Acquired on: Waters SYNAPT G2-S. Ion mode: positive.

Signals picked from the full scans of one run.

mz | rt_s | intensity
788.591 | 739 | 3.3e2
865.666 | 739 | 3.1e2
684.201 | 739 | 2.9e2
631.550 | 739 | 2.8e2
728.602 | 739 | 2.8e2
782.588 | 740 | 6.2e2
675.513 | 740 | 5.1e2
577.335 | 740 | 4.8e2
838.781 | 740 | 4.0e2
842.715 | 740 | 3.4e2
665.383 | 740 | 3.2e2
814.635 | 740 | 2.9e2
944.737 | 740 | 2.7e2
732.511 | 741 | 7.4e2
826.623 | 741 | 6.0e2
533.309 | 741 | 5.5e2
670.560 | 741 | 4.6e2
627.431 | 741 | 3.9e2
706.507 | 741 | 3.8e2
621.451 | 741 | 3.8e2
920.708 | 741 | 3.6e2
747.562 | 741 | 3.6e2
739.569 | 741 | 2.9e2
881.754 | 741 | 2.9e2
337.105 | 741 | 2.8e2
483.219 | 741 | 2.7e2
539.380 | 742 | 9.1e2
523.409 | 742 | 4.3e2
836.775 | 742 | 4.2e2
577.436 | 742 | 3.7e2
658.515 | 742 | 3.7e2
793.584 | 742 | 2.9e2
524.415 | 742 | 2.7e2
810.750 | 744 | 1.1e3
817.663 | 744 | 1.1e3
803.648 | 744 | 1.0e3
845.696 | 744 | 9.7e2
538.361 | 744 | 9.3e2
794.720 | 744 | 7.1e2
832.685 | 744 | 6.3e2
831.688 | 744 | 6.3e2
171.149 | 744 | 6.0e2
876.708 | 744 | 5.1e2
827.651 | 744 | 4.9e2
830.726 | 744 | 4.9e2
682.508 | 744 | 4.7e2
485.300 | 744 | 4.5e2
828.710 | 744 | 4.4e2
549.488 | 744 | 4.1e2
837.772 | 744 | 4.0e2
769.706 | 744 | 3.8e2
577.516 | 744 | 3.7e2
667.453 | 744 | 3.6e2
856.690 | 744 | 3.0e2
677.475 | 744 | 3.0e2
640.589 | 744 | 3.0e2
815.597 | 744 | 3.0e2
862.782 | 744 | 2.8e2
883.720 | 744 | 2.7e2
489.209 | 745 | 7.2e2
335.021 | 745 | 3.2e2
813.597 | 745 | 3.2e2
788.582 | 745 | 2.8e2
854.725 | 745 | 2.7e2
761.569 | 746 | 5.7e2
895.717 | 746 | 4.5e2
733.514 | 746 | 4.4e2
859.706 | 746 | 4.4e2
439.194 | 746 | 4.2e2
664.509 | 746 | 3.1e2
831.669 | 746 | 3.1e2
536.164 | 747 | 2.5e3
538.163 | 747 | 1.1e3
281.051 | 747 | 4.8e2
103.956 | 747 | 3.9e2
783.600 | 747 | 3.1e2
519.137 | 747 | 3.1e2
814.602 | 747 | 3.1e2
577.445 | 747 | 2.9e2
678.476 | 747 | 2.8e2
250.178 | 747 | 2.8e2
863.635 | 747 | 2.7e2
537.166 | 748 | 1.6e3
831.680 | 748 | 1.0e3
796.735 | 748 | 8.2e2
820.737 | 748 | 6.8e2
846.696 | 748 | 5.7e2
747.552 | 748 | 5.3e2
804.650 | 748 | 4.6e2
870.737 | 748 | 3.9e2
806.721 | 748 | 3.3e2
789.600 | 748 | 3.2e2
151.097 | 748 | 2.9e2
843.699 | 748 | 2.8e2
790.586 | 748 | 2.7e2
843.721 | 748 | 2.7e2
240.232 | 749 | 4.9e2
771.561 | 749 | 4.2e2
150.112 | 749 | 3.2e2
898.724 | 749 | 3.1e2
923.734 | 749 | 3.1e2
869.683 | 749 | 3.0e2
896.721 | 749 | 2.9e2
771.609 | 749 | 2.8e2
325.212 | 749 | 2.8e2
801.686 | 750 | 3.4e2
867.680 | 750 | 3.2e2
864.671 | 750 | 3.0e2
832.661 | 750 | 2.7e2
787.580 | 751 | 4.9e2
485.304 | 751 | 3.0e2
794.727 | 752 | 4.9e2
476.406 | 752 | 4.7e2
691.500 | 752 | 3.9e2
828.700 | 752 | 3.5e2
900.801 | 752 | 3.3e2
734.539 | 752 | 3.2e2
777.539 | 752 | 3.0e2
312.362 | 752 | 3.0e2
512.415 | 753 | 3.3e2
780.593 | 754 | 7.5e2
570.459 | 754 | 3.8e2
215.126 | 754 | 3.8e2
774.535 | 754 | 3.7e2
917.701 | 754 | 3.0e2
1096.843 | 754 | 3.0e2
775.583 | 754 | 2.9e2
864.653 | 754 | 2.9e2
689.477 | 755 | 6.0e2
365.136 | 755 | 5.4e2
790.643 | 755 | 4.8e2
683.513 | 755 | 3.3e2
393.297 | 755 | 3.1e2
521.379 | 756 | 1.0e3
843.675 | 756 | 8.0e2
844.690 | 756 | 4.5e2
923.745 | 756 | 4.2e2
892.670 | 756 | 3.8e2
785.567 | 756 | 3.5e2
550.415 | 756 | 3.3e2
856.727 | 756 | 3.1e2
906.685 | 756 | 3.0e2
811.583 | 756 | 3.0e2
879.741 | 756 | 3.0e2
846.754 | 756 | 2.8e2
739.575 | 756 | 2.8e2
899.776 | 756 | 2.8e2
919.711 | 757 | 5.6e2
694.543 | 757 | 4.3e2
849.769 | 757 | 3.8e2
614.482 | 757 | 2.9e2
871.656 | 757 | 2.7e2
692.489 | 757 | 2.7e2
804.656 | 758 | 4.7e2
816.652 | 758 | 4.6e2
839.653 | 758 | 3.0e2
837.773 | 758 | 2.8e2
600.431 | 760 | 1.4e3
824.768 | 760 | 1.2e3
796.738 | 760 | 1.1e3
850.787 | 760 | 7.7e2
857.696 | 760 | 7.4e2
808.734 | 760 | 6.6e2
841.662 | 760 | 6.3e2
820.737 | 760 | 6.2e2
738.572 | 760 | 5.7e2
827.707 | 760 | 5.7e2
846.706 | 760 | 5.6e2
801.696 | 760 | 5.6e2
782.722 | 760 | 5.4e2
593.418 | 760 | 5.3e2
768.704 | 760 | 4.8e2
557.409 | 760 | 4.7e2
870.703 | 760 | 4.6e2
544.460 | 760 | 4.5e2
816.585 | 760 | 4.0e2
720.525 | 760 | 3.9e2
795.718 | 760 | 3.8e2
689.530 | 760 | 3.6e2
698.592 | 760 | 3.5e2
744.543 | 760 | 3.1e2
563.501 | 760 | 2.9e2
816.711 | 760 | 2.9e2
672.532 | 760 | 2.7e2
780.707 | 760 | 2.7e2
843.684 | 761 | 8.2e2
829.666 | 761 | 7.2e2
781.094 | 761 | 6.1e2
871.704 | 761 | 5.1e2
816.593 | 761 | 4.6e2
733.528 | 761 | 4.3e2
309.279 | 761 | 4.1e2
855.742 | 761 | 4.1e2
215.126 | 761 | 3.9e2
173.079 | 761 | 3.9e2
689.492 | 761 | 3.8e2
473.310 | 761 | 3.4e2
231.251 | 761 | 2.8e2
468.389 | 761 | 2.7e2
817.671 | 762 | 7.0e2
